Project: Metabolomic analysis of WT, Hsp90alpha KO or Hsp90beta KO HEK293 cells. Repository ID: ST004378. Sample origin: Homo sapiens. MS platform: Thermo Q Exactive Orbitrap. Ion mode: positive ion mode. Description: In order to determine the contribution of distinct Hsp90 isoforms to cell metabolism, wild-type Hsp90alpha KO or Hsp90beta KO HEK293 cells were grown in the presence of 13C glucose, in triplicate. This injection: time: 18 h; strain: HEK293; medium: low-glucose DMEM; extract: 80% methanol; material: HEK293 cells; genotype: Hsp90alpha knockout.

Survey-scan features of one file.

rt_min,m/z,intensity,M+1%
10.56,138.091,7.5e4,-
10.56,260.089,7.4e4,-
10.56,147.060,6.8e4,-
10.56,99.055,6.7e4,-
10.56,167.081,6.7e4,-
10.56,149.071,6.1e4,-
10.56,228.098,5.8e4,-
10.58,674.149,3.3e5,28
10.58,73.788,2.6e5,-
10.58,363.187,2.6e5,-
10.58,272.171,2.3e5,-
10.58,479.245,1.8e5,-
10.58,272.143,1.6e5,-
10.58,163.071,1.4e5,-
10.58,350.120,1.1e5,-
10.58,385.113,1.0e5,-
10.58,142.122,9.0e4,-
10.58,124.039,8.6e4,-
10.58,215.158,7.9e4,-
10.58,358.164,6.1e4,-
10.58,179.064,6.0e4,-
10.58,381.145,5.5e4,-
10.58,83.483,5.5e4,-
10.58,726.623,5.4e4,-
10.60,200.068,1.4e5,-
10.60,194.084,1.4e5,-
10.60,469.214,1.0e5,-
10.60,740.122,1.0e5,-
10.60,175.119,7.4e4,-
10.60,144.138,6.2e4,-
10.60,142.086,5.2e4,-
10.62,737.614,2.1e5,63
10.62,73.901,1.2e5,-
10.62,677.614,9.9e4,47
10.62,232.118,7.7e4,-
10.62,74.347,7.4e4,-
10.62,117.102,5.6e4,-
10.62,280.110,5.2e4,-
10.62,392.287,5.1e4,-
10.62,816.128,5.1e4,-
10.62,74.012,4.3e4,-
10.64,150.076,3.7e5,-
10.64,675.107,2.3e5,52
10.64,291.118,1.3e5,-
10.64,198.052,1.1e5,-
10.64,241.049,6.9e4,-
10.64,217.107,5.7e4,-
10.64,159.157,5.2e4,-
10.64,117.074,4.3e4,-
10.66,218.150,1.4e5,-
10.66,879.171,1.2e5,-
10.66,301.187,7.8e4,-
10.66,158.096,7.4e4,-
10.66,276.155,7.0e4,-
10.66,683.089,6.9e4,-
10.66,220.064,6.2e4,-
10.66,168.065,6.0e4,-
10.66,137.046,5.2e4,-
10.66,188.128,4.5e4,-
10.66,153.066,4.5e4,-
10.66,236.113,4.4e4,-
10.66,259.190,4.1e4,-
10.66,360.140,3.6e4,-
10.68,320.091,3.3e5,-
10.68,297.138,2.9e5,-
10.68,345.126,1.9e5,-
10.68,129.102,1.0e5,-
10.68,227.102,9.7e4,-
10.68,689.107,8.5e4,-
10.68,170.096,7.8e4,-
10.68,140.002,7.2e4,-
10.68,245.113,7.1e4,-
10.68,257.124,6.8e4,-
10.68,359.156,6.2e4,-
10.68,336.128,5.9e4,-
10.68,260.055,5.4e4,-
10.68,195.122,5.1e4,-
10.68,445.152,4.4e4,-
10.70,290.065,1.4e5,-
10.70,244.165,1.2e5,-
10.70,279.165,1.2e5,-
10.70,168.096,9.9e4,-
10.70,107.047,9.4e4,-
10.70,353.105,8.6e4,-
10.70,124.059,7.9e4,-
10.70,248.160,7.4e4,-
10.70,91.049,6.8e4,-
10.70,156.082,6.5e4,-
10.70,191.093,6.5e4,-
10.70,276.166,6.2e4,-
10.70,708.078,5.5e4,-
10.70,185.092,5.4e4,-
10.70,125.090,5.3e4,-
10.70,155.081,5.0e4,-
10.70,245.044,4.8e4,-
10.70,168.077,4.6e4,-
10.70,253.079,4.5e4,-
10.70,81.053,4.5e4,-
10.70,70.065,4.4e4,-
10.70,176.092,4.2e4,-
10.72,231.097,3.0e5,-
10.72,164.092,2.8e5,-
10.72,473.119,2.6e5,-
10.72,150.014,2.3e5,-
10.72,404.161,2.3e5,25
10.72,233.113,2.1e5,-
10.72,105.042,2.0e5,-
10.72,240.117,1.9e5,-
10.72,307.059,1.8e5,-
10.72,214.091,1.7e5,-
10.72,186.107,1.6e5,-
10.72,239.139,1.4e5,-
10.72,190.107,1.3e5,-
10.72,359.192,1.2e5,-
10.72,350.101,1.2e5,-
10.72,290.099,1.2e5,-
10.72,329.041,1.2e5,-
10.72,162.076,9.7e4,-
10.72,234.097,9.5e4,-
10.72,286.159,8.2e4,-
10.72,455.198,8.1e4,-
10.72,133.097,8.0e4,-
10.72,342.073,7.2e4,-
10.72,219.097,7.0e4,-
10.72,323.154,6.5e4,-
10.72,97.076,5.5e4,-
10.72,135.055,5.4e4,-
10.72,152.082,3.3e4,-
10.74,252.107,2.7e5,-
10.74,204.086,2.7e5,-
10.74,272.079,2.4e5,-
10.74,451.239,2.4e5,28
10.74,389.177,2.3e5,-
10.74,300.082,1.9e5,-
10.74,361.171,1.9e5,-
10.74,103.087,1.7e5,-
10.74,347.084,1.7e5,-
10.74,202.071,1.6e5,-
10.74,177.100,1.5e5,-
10.74,222.107,1.4e5,-
10.74,200.103,1.2e5,-
10.74,402.154,8.5e4,-
10.74,139.050,7.4e4,-
10.74,478.136,7.2e4,-
10.74,214.059,6.9e4,-
10.74,158.036,6.5e4,-
10.74,116.143,5.9e4,-
10.74,151.087,5.8e4,-
10.74,181.081,5.7e4,-
10.74,193.143,5.5e4,-
10.74,220.118,5.4e4,-
10.74,82.048,5.2e4,-
10.74,138.066,5.1e4,-
10.74,127.050,4.8e4,-
10.76,260.074,1.8e5,-
10.76,113.071,1.3e5,-
10.76,138.055,1.1e5,-
10.76,330.073,1.0e5,-
10.76,128.107,7.9e4,-
10.78,226.101,3.2e5,-
10.78,399.129,2.0e5,-
10.78,514.177,1.9e5,-
10.78,492.195,1.8e5,-
10.78,869.163,1.6e5,-
10.78,243.109,1.4e5,-
10.78,852.197,1.4e5,-
10.78,152.070,9.5e4,-
10.80,359.169,3.1e5,-
10.80,222.029,2.4e5,-
10.80,461.165,1.6e5,-
10.80,498.215,1.3e5,-
10.80,144.065,1.2e5,-
10.80,349.074,1.2e5,-
10.82,386.112,3.4e5,-
10.82,294.579,2.6e5,-
10.82,135.000,1.8e5,-
10.82,84.169,1.2e5,-
10.84,536.153,3.6e5,-
10.84,379.118,2.7e5,-
10.84,71.072,1.4e5,-
10.86,561.195,4.0e5,-
10.86,562.184,2.5e5,-
10.88,242.126,2.8e5,-
10.88,145.639,2.8e5,-
10.88,184.138,2.7e5,-
10.88,550.707,2.0e5,-
10.88,121.815,1.2e5,-
10.88,86.400,9.9e4,-
10.90,86.096,3.6e5,-
10.90,652.728,3.1e5,-
10.90,135.001,2.9e5,-
10.90,163.005,2.8e5,-
10.90,100.317,2.6e5,-
10.90,130.667,2.2e5,-
10.92,353.087,3.7e5,-
10.92,703.747,2.5e5,-
10.92,265.715,2.4e5,-
10.92,140.011,1.7e5,-
10.92,183.733,1.2e5,-
10.92,238.523,9.9e4,-
